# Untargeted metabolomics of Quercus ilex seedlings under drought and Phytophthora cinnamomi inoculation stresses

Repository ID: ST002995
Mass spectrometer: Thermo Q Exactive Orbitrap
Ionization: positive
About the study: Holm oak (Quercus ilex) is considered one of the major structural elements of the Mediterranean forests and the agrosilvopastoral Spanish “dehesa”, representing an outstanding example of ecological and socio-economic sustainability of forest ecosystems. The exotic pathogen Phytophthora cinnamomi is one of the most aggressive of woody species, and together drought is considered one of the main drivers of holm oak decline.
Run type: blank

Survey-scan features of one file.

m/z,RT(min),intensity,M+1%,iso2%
441.2514,10.87,3.3e5,-,-
303.2888,10.87,2.5e5,-,-
200.9734,10.87,2.3e5,-,-
116.9815,10.87,1.1e6,-,-
130.9649,10.87,5.3e5,-,-
212.1002,10.87,2.3e5,-,-
104.0097,10.87,2.2e5,-,-
647.4580,10.88,3.3e5,-,-
575.4120,10.88,2.5e5,-,-
363.2863,10.88,2.4e5,-,-
244.9007,10.88,2.0e5,-,-
365.3020,10.88,1.6e6,26,-
408.3078,10.88,6.9e5,-,-
433.2405,10.88,6.4e5,-,-
207.0988,10.88,2.3e5,-,-
109.0622,10.88,2.1e5,-,-
104.1067,10.89,2.9e5,-,-
408.9184,10.89,2.7e5,-,-
498.8499,10.89,2.4e5,-,-
497.3952,10.89,2.3e5,-,-
241.0677,10.89,1.9e5,-,-
568.1909,10.89,4.0e5,-,-
116.9927,10.89,3.0e5,-,-
573.1463,10.90,4.7e5,-,-
83.0101,10.90,2.6e5,-,-
176.9223,10.90,7.3e5,-,-
167.0310,10.90,4.4e5,-,-
153.9480,10.90,2.4e5,-,-
272.1852,10.90,1.9e5,-,-
130.9648,10.91,4.7e5,-,-
171.0260,10.91,2.3e5,-,-
346.9570,10.91,2.2e5,-,-
492.8328,10.91,2.1e5,-,-
467.2970,10.92,3.5e5,-,-
270.9100,10.92,2.6e5,-,-
120.0558,10.92,2.1e5,-,-
406.3285,10.92,3.6e5,-,-
269.1720,10.92,2.2e5,-,-
424.8451,10.92,2.1e5,-,-
195.0652,10.92,2.0e5,-,-
